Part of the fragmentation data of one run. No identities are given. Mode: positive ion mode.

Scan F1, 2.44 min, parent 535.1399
367.1010 45
339.1014 79
321.0914 67
293.1187 53
291.0962 31
283.1144 34
279.1085 81
278.1036 166
277.1018 999
263.0847 101
262.0964 31
262.0748 44
261.0672 35
201.0686 138
199.0817 32
186.0625 32
171.0649 42
154.0559 57
153.0541 551
126.0617 33
125.0590 593
97.0640 142

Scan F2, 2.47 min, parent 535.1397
365.1985 37
321.0965 45
309.0966 32
296.0770 31
295.1153 37
279.1127 48
278.1025 112
277.1011 999
265.0980 32
263.0834 47
247.0822 41
201.0683 106
189.0903 50
171.0692 32
154.0569 56
153.0544 681
126.0667 33
125.0588 712
97.0638 115

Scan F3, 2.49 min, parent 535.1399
365.1935 31
321.0895 70
309.0907 86
293.1247 48
279.0935 42
278.1038 152
277.1017 999
266.1011 40
265.1004 37
264.0974 37
263.0844 94
261.0701 35
251.0918 32
248.0894 30
201.0698 150
193.0482 85
189.0915 38
187.0516 38
183.0568 35
171.0634 59
154.0565 97
153.0542 729
127.0726 31
126.0622 55
125.0589 865
121.0285 45
97.0649 123
93.0324 32

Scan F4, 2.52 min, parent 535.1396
362.1239 32
339.1068 31
321.0909 57
310.0937 35
309.0898 43
309.0599 39
293.1228 31
278.1028 216
277.1013 999
277.0619 40
263.0820 64
262.0811 33
248.0853 41
247.0872 32
201.0688 98
189.0922 34
171.0628 65
154.0590 65
153.0541 739
126.0610 75
125.0592 679
97.0640 61

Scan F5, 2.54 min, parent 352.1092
319.1006 59
293.1270 77
279.1065 127
278.1001 125
275.1139 62
264.0850 63
261.0972 156
249.0997 87
247.0740 59
246.0693 104
203.0752 67
202.0668 61
199.0831 88
189.0901 274
189.0573 62
185.0650 162
184.0572 129
183.0644 91
181.0828 138
171.0649 308
170.0422 110
167.0522 93
166.0480 57
154.0582 98
153.0546 999
126.0615 83
125.0594 824
97.0641 179

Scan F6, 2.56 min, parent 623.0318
623.0332 999
559.0212 34
558.0161 233
541.0078 84
540.0052 751
478.9954 44
477.9897 264
475.9919 131
457.9834 50
455.9887 128
415.9717 94
413.9766 103
395.9658 49
393.9697 149
351.9613 44
333.9520 37
331.9544 77
269.9381 40

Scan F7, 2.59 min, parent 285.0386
193.0497 34
157.0143 38
156.0107 675
151.0400 30
145.1015 31
133.0983 33
133.0297 31
130.0170 81
127.0397 85
125.0999 45
125.0587 52
123.0812 32
123.0449 30
120.0544 47
113.0235 39
111.0439 35
110.0596 50
109.0475 51
108.0437 999
97.0652 34
95.0491 31
93.0595 33
92.0488 612
80.0489 34
65.0398 38

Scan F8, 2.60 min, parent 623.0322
623.0320 999
558.0143 222
541.0101 83
540.0050 720
477.9895 238
475.9915 155
457.9839 38
455.9862 129
415.9725 95
413.9772 100
395.9619 36
393.9698 116
363.1052 38
351.9617 63
331.9529 79
291.9390 36
289.9486 58
269.9367 44

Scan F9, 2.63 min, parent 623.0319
623.0332 999
558.0133 281
541.0091 127
540.0059 921
477.9882 305
475.9930 214
457.9791 70
455.9878 144
415.9716 95
413.9743 126
395.9681 42
393.9709 174
351.9554 45
331.9559 87
289.9437 79
285.0383 83

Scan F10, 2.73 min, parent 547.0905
321.1348 254
321.0887 77
320.0827 162
319.0791 999
318.1765 104
317.1002 123
307.1534 150
301.1535 152
297.1316 73
295.1110 184
293.0974 75
291.0587 108
285.0234 104
283.1167 86
279.1206 123
267.1191 98
253.0659 99
251.1231 84
251.0887 114
237.1124 79
207.0666 77
195.0072 83
179.0679 128
156.0105 208
153.0500 83
121.0810 90
120.0829 89
86.0952 83

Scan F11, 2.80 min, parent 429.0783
427.0812 77
414.0481 74
413.0501 439
412.0550 149
411.0520 718
383.0643 44
329.1091 146
261.0182 70
260.0888 113
260.0278 56
259.0836 462
259.0246 999
241.0749 314
216.1226 418
215.0932 131
214.0858 82
213.0782 118
212.0714 74
195.0633 148
194.0546 142
193.0466 776
185.0828 55
179.0306 68
159.0632 124
153.0535 136
136.0752 73
125.0585 124
123.1156 92

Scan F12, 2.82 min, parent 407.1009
351.0470 38
339.0480 43
215.0922 32
154.0592 75
153.0542 999
126.0624 75
125.0592 820
121.0291 35
97.0647 111

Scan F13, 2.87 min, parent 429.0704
427.0812 118
414.0499 76
413.0490 654
412.0551 200
411.0518 999
367.0593 44
330.1147 45
329.1124 227
311.1033 64
260.0864 98
260.0284 55
259.0831 789
259.0255 379
258.0749 89
242.0759 75
241.0724 410
216.1232 181
215.0938 192
214.0861 84
213.0779 150
212.0700 67
195.0627 66
194.0538 62
193.0473 246
185.0824 152
159.0630 84
144.0567 56
136.0758 107

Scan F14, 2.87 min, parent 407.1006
154.0587 84
153.0544 999
136.0732 54
126.0634 63
125.0593 852
121.0285 33
97.0644 118

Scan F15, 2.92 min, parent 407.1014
369.0591 48
357.0615 31
258.0145 39
154.0588 104
153.0544 999
151.0387 302
136.0752 54
126.0631 77
125.0594 989
121.0279 42
97.0645 146

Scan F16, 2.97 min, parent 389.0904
326.0789 51
309.0757 57
161.0613 39
154.0583 57
153.0542 820
149.0226 55
126.0622 75
125.0591 999
121.0285 68
110.0601 46
97.0645 153
82.0408 30

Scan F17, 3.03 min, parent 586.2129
586.2145 65
429.1577 69
428.1569 390
341.1586 49
329.1609 37
307.1607 32
299.1109 55
299.0565 76
281.1256 37
280.1204 92
271.0822 58
209.0778 33
201.0519 61
187.0607 74
179.0705 154
164.0717 42
153.0539 77
145.0490 147
127.0387 177
125.0586 36
123.0629 93
122.0596 999
103.0397 37
99.0433 34
85.0274 40

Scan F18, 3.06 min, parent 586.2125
429.1588 92
428.1588 229
427.1705 66
345.1570 63
341.1575 183
329.1573 188
325.1635 69
311.1814 114
309.1344 67
307.1534 141
301.1178 120
279.1193 66
267.1183 119
257.1140 312
211.1081 164
197.0796 75
187.0597 96
181.0836 66
171.0628 63
153.0521 168
150.0543 80
145.0490 164
127.0392 231
125.0585 64
123.0627 66
123.0412 76
122.0595 999
97.0633 61

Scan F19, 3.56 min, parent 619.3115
619.3135 419
559.0241 38
558.0167 357
541.0067 88
540.0054 999
477.9899 324
475.9924 226
457.9821 51
456.2487 100
455.9856 187
415.9713 124
413.9776 107
393.9716 197
359.1523 50
353.9564 59
351.9551 45
339.1694 46
333.9469 51
331.9526 101
323.1809 48
315.0854 79
312.1804 67
311.1756 277
290.9282 45
289.9419 75
209.0779 39
136.0769 38
110.0574 38

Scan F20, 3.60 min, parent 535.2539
533.2976 36
379.1501 62
309.1776 36
297.1161 33
295.1547 117
295.1131 99
294.1753 152
293.1723 999
293.1349 82
277.1086 37
276.1641 39
275.1596 130
265.1024 34
263.1255 56
255.1184 63
242.1481 31
241.1461 160
232.1768 30
231.1725 160
223.1330 160
219.1028 33
195.1003 36
191.0675 41
181.0825 39
163.0410 41
153.0532 32
137.0562 32
123.0406 40

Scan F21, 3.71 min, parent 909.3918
497.2091 61
496.2070 355
495.2031 999
477.1915 55
276.1207 41
275.1172 175
261.1020 49

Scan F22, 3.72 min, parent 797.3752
497.2094 57
496.2064 325
495.2033 999
477.1926 79
276.1210 58
275.1181 268
263.1171 32
261.1027 79

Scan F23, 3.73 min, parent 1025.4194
497.2089 51
496.2057 301
495.2030 999
477.1919 61
275.1178 167
261.1028 43

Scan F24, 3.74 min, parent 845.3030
497.2084 46
496.2064 311
495.2035 999
478.1962 30
477.1927 77
330.1239 33
276.1213 56
275.1179 322
263.1183 35
261.1026 96

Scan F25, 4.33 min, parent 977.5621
489.2855 82
431.2706 51
430.2678 290
429.2641 999
412.2567 145
411.2534 546
400.2572 79
399.2533 288
397.2379 104
380.2311 61
379.2269 191
367.2272 81
361.2167 35
351.2319 42
251.1268 38
246.1945 33
245.1897 152
228.1834 53
227.1791 235
225.1115 44
215.1797 123
187.1481 100
183.0654 50
175.1477 37
133.1003 33

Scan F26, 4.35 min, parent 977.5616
489.2855 89
431.2714 53
430.2672 296
429.2640 999
412.2573 157
411.2526 450
400.2580 74
399.2542 333
397.2391 88
380.2295 70
379.2273 179
367.2251 117
361.2195 33
251.1314 43
246.1921 38
245.1900 154
237.1122 37
229.1927 40
228.1839 55
227.1801 223
225.1127 58
217.1958 50
215.1805 196
211.0952 55
205.1580 37
187.1488 112
183.0665 60
133.1003 32

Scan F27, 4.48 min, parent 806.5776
320.3069 34
319.3036 221
318.3006 999
300.2907 140
282.2795 74

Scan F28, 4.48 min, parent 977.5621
491.2944 48
490.2884 280
489.2851 999
488.3084 45
487.3036 99
472.2785 43
471.2748 141
431.2708 53
430.2678 239
429.2639 963
412.2580 80
411.2538 390
409.2733 44
398.2405 168
397.2385 687
380.2303 49
379.2265 198
370.2468 45
369.2433 147
351.2331 111
245.1892 46
228.1836 48
227.1791 237
211.0952 96
205.1584 91
187.1478 68
183.0647 105
133.1012 44

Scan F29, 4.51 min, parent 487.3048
487.3084 511
413.3058 587
409.2732 999
391.2659 356
379.2300 398
365.2118 445
289.2177 611
269.1890 449
241.1578 448
227.1773 339
223.1474 409
213.1642 419
211.1478 401
187.1471 521
185.1319 387
183.1165 420
173.1327 331
171.1172 431
157.1019 557
151.0386 718
147.1166 521
145.1022 720
133.1005 553
123.0814 402
121.1001 333
113.0587 496
97.0647 592
95.0489 670

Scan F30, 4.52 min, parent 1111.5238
700.3375 41
699.3580 114
613.2673 46
570.2693 59
569.2583 128
568.2603 408
568.1325 39
567.2583 999
536.2310 36
535.2325 55
493.2530 35
471.2472 34
470.2588 32
458.2388 31
443.2469 31
425.2303 39
393.2110 39
279.1188 48
269.1808 32
255.1176 36
197.0772 44
179.0708 62
134.0474 30
121.0983 47

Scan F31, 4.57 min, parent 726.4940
312.2911 107
295.2823 191
294.2795 999
276.2680 39
259.2430 43
197.0804 44
179.0708 42

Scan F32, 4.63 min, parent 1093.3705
590.1027 296
589.0983 879
572.0908 328
571.0880 999
561.1024 104
557.0723 127
540.0655 149
539.0614 472
529.0776 193
512.0680 149
511.0672 605
501.0827 116
483.0703 103
469.0571 146
441.0615 131
428.2527 258
427.2481 814
409.2385 167
395.2221 208
377.2128 109
313.0349 145
303.0488 100
288.0596 137
287.0550 745
275.0554 260
259.0597 172
243.1746 394
183.0642 110

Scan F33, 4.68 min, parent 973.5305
491.1559 36
490.1495 139
488.2745 54
487.2700 181
486.2004 41
485.1965 120
429.2571 57
428.2507 311
427.2484 999
410.2417 60
409.2377 193
399.2524 38
396.2220 60
395.2228 233
377.2117 101
368.2292 35
367.2268 101
315.1594 38
251.0913 38
245.1891 54
244.1778 85
243.1747 422
225.1645 110
217.1605 55
215.1785 82
183.0649 163
175.1482 40
151.0387 43

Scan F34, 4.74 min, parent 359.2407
359.2413 999
293.0986 18
246.0962 18
245.0918 44
218.1057 64
217.0971 128
207.0638 17
203.0756 13
201.0778 16
188.0688 16
177.0484 16
176.0724 11
167.1042 10
160.0749 21
157.0885 10
153.0359 36
148.0744 19
137.0930 11
131.0508 10
123.0783 21
121.1018 17
119.0869 11
111.0805 13
111.0435 16
109.1018 10
109.0645 10
107.0508 14
97.0636 16

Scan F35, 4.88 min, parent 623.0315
623.0316 999
605.1415 46
559.0176 41
558.0165 225
541.0081 86
540.0051 820
478.9859 46
477.9884 290
475.9934 143
455.9858 146
415.9713 88
413.9772 93
393.9709 161
351.9588 61
331.9544 72
289.9416 55

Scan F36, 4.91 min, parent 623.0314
623.0325 366
591.2971 49
558.0177 96
541.0142 40
540.0054 264
477.9883 142
475.9906 58
455.9880 69
415.9721 41
415.2401 64
414.2331 234
413.9766 42
413.2305 999
393.9688 61
331.1524 50
233.0776 103
232.0705 136
231.0616 31
193.0466 258

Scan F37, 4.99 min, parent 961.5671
849.4443 43
531.2927 48
445.2445 152
433.2866 54
432.2821 270
431.2793 999
429.2613 73
414.2727 177
413.2685 764
399.2523 55
397.2462 43
382.2467 53
381.2429 178
371.2541 52
360.1895 54
346.1748 138
286.1765 66
277.1454 97
261.1162 50
251.1289 78
237.1120 44
230.1963 47
229.1959 274
225.1116 46
211.0952 93
199.1079 82
189.1642 99
183.0654 56

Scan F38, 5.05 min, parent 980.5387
912.5226 90
842.4854 90
841.4810 182
756.4305 124
625.3749 145
624.3683 362
559.2933 85
558.2924 340
539.3217 162
517.2856 71
516.2817 290
473.2404 123
461.2391 155
446.2487 192
445.2445 784
397.2430 145
377.1910 125
376.1853 419
362.1728 92
360.1926 102
347.1813 125
346.1764 425
335.1800 189
334.1762 999
277.1172 95
259.1441 94
231.1494 152
199.1049 128

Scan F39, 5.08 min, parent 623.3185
623.3194 178
621.4196 68
558.0178 234
541.0108 85
540.0065 881
478.9864 50
477.9905 279
475.9948 167
455.9875 167
454.2651 181
453.2613 486
421.2327 89
415.9725 58
415.2446 162
414.2351 60
413.9750 90
413.2308 241
393.9708 150
351.9630 90
331.9553 87
243.1723 320
234.0800 112
233.0783 999
232.0699 789
231.0618 88
194.0499 86
193.0471 711
97.0651 49

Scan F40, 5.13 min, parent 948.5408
841.4755 200
813.4003 155
812.3979 243
756.4268 121
638.3892 85
624.3724 330
542.3003 127
539.3137 145
529.2842 111
528.2820 238
496.2720 112
495.2704 171
482.2960 108
468.2868 83
446.2512 248
445.2456 905
443.2288 174
397.2430 203
360.1939 182
347.1794 156
346.1764 999
318.1818 175
300.1930 549
277.1534 233
263.1402 224
225.1602 95
199.1057 226
197.1650 86

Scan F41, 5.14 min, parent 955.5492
912.5210 113
842.4842 160
841.4835 348
756.4310 153
625.3747 132
624.3721 423
587.3193 94
543.3021 148
542.2979 530
539.3193 137
483.3018 78
482.2983 284
468.2818 84
457.2444 132
446.2481 261
445.2448 999
397.2446 187
361.1946 127
360.1925 587
347.1788 131
346.1769 669
318.1815 111
301.1941 136
300.1922 838
261.1240 114
225.1598 109
199.1078 189
197.1648 98

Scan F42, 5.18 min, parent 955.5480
912.5195 101
842.4846 158
841.4807 283
756.4286 160
638.3890 89
625.3738 124
624.3717 357
587.3208 101
543.3016 140
542.2977 444
539.3194 134
528.2805 91
482.2974 212
457.2437 109
446.2484 249
445.2450 999
397.2443 195
361.1930 101
360.1918 534
347.1801 107
346.1754 653
318.1808 103
301.1963 122
300.1924 892
261.1238 101
225.1591 85
199.1072 172
197.1652 115

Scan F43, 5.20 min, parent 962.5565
912.5200 81
842.4840 127
841.4805 313
756.4292 152
639.3898 121
638.3870 339
624.3714 131
601.3355 91
543.3008 102
542.2986 343
539.3192 183
528.2816 185
482.2964 195
457.2443 93
446.2479 251
445.2444 999
397.2456 192
361.1940 108
360.1922 415
347.1794 148
346.1762 784
334.1764 284
318.1820 118
301.1942 111
300.1918 695
261.1219 95
225.1594 85
199.1078 177

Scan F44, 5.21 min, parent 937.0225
912.5213 65
842.4828 75
841.4825 131
756.4312 76
625.3739 125
624.3715 294
587.3211 50
543.3028 47
542.2983 161
540.3236 46
539.3181 98
489.2816 68
468.2835 56
457.2444 52
446.2481 177
445.2455 662
397.2440 101
361.1955 50
360.1911 220
347.1798 97
346.1772 455
318.1810 73
312.1926 42
277.1554 77
264.1424 147
263.1387 999
261.1218 48
199.1072 132

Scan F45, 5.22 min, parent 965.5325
912.5206 90
842.4827 143
841.4830 263
756.4318 153
639.3915 122
638.3882 317
624.3702 104
543.3007 139
542.2979 292
539.3188 147
528.2839 152
482.2986 127
468.2809 78
457.2450 84
446.2469 272
445.2448 999
397.2454 231
361.1949 113
360.1923 420
347.1799 185
346.1764 908
334.1756 216
318.1798 159
301.1952 172
300.1918 648
261.1232 105
225.1605 96
199.1069 186

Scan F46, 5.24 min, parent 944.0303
912.5204 56
842.4863 46
841.4818 109
757.4350 36
756.4333 76
639.3912 114
638.3877 322
601.3349 72
542.2976 132
540.3212 33
539.3191 117
473.2906 89
468.2831 46
457.2463 37
447.2519 34
446.2484 193
445.2449 678
413.2691 107
397.2455 94
361.1947 42
360.1920 169
347.1791 88
346.1763 417
318.1815 69
264.1423 164
263.1392 999
199.1072 121
120.0802 35

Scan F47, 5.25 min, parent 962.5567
842.4821 122
841.4785 242
756.4308 144
639.3876 144
638.3868 348
601.3298 102
543.3020 94
542.2978 336
539.3198 136
495.2713 837
490.2945 167
482.2970 214
473.2877 162
446.2476 272
445.2450 999
413.2678 222
397.2463 158
361.1944 123
360.1916 457
347.1792 171
346.1765 707
318.1808 108
301.1946 110
300.1917 787
277.1557 105
225.1594 125
199.1067 169
197.1634 122

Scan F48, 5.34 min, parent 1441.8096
1084.6299 96
1083.6279 272
1082.6252 437
985.5630 42
984.5583 101
983.5551 158
913.5219 103
912.5190 187
843.4897 52
842.4865 180
841.4841 392
757.4323 112
756.4288 236
671.3791 56
639.3916 64
638.3868 181
539.3206 123
468.2820 98
447.2506 35
446.2471 227
445.2453 999
398.2497 53
397.2448 220
347.1805 47
346.1763 337
318.1822 39
312.1923 40
199.1071 50

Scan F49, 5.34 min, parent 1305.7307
1084.6376 271
1083.6292 543
1082.6255 845
984.5663 85
983.5588 212
913.5197 145
912.5175 155
875.4633 166
842.4789 107
841.4855 260
757.4179 88
756.4234 182
638.3921 301
601.3400 119
543.3048 172
542.2964 390
538.2661 100
517.2869 130
516.2814 618
446.2485 300
445.2454 772
397.2503 201
360.1935 243
346.1778 266
335.1801 296
334.1765 999
279.1267 99
259.1461 163

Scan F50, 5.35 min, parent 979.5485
912.5186 85
842.4856 77
841.4810 168
756.4276 119
639.3905 115
638.3875 397
601.3340 86
543.3001 99
542.2986 354
539.3190 129
517.2838 77
516.2816 236
468.2812 74
457.2446 95
446.2485 218
445.2450 818
397.2454 179
361.1941 102
360.1922 473
347.1794 115
346.1764 590
335.1790 191
334.1761 999
318.1818 121
261.1238 90
259.1429 96
231.1492 99
199.1075 170

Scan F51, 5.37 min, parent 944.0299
912.5185 54
842.4890 64
841.4836 136
827.4628 44
806.4476 46
756.4323 103
638.3871 118
624.3690 190
587.3193 52
543.3002 73
542.2993 193
539.3188 92
468.2827 48
459.2609 112
457.2462 50
446.2509 170
445.2449 584
431.2298 114
397.2451 119
360.1932 247
347.1796 91
346.1762 390
332.1622 69
318.1823 79
278.1580 148
277.1544 999
243.1700 44
199.1081 117

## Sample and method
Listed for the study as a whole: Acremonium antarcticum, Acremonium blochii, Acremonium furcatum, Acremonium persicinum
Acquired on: impact HD
Preparation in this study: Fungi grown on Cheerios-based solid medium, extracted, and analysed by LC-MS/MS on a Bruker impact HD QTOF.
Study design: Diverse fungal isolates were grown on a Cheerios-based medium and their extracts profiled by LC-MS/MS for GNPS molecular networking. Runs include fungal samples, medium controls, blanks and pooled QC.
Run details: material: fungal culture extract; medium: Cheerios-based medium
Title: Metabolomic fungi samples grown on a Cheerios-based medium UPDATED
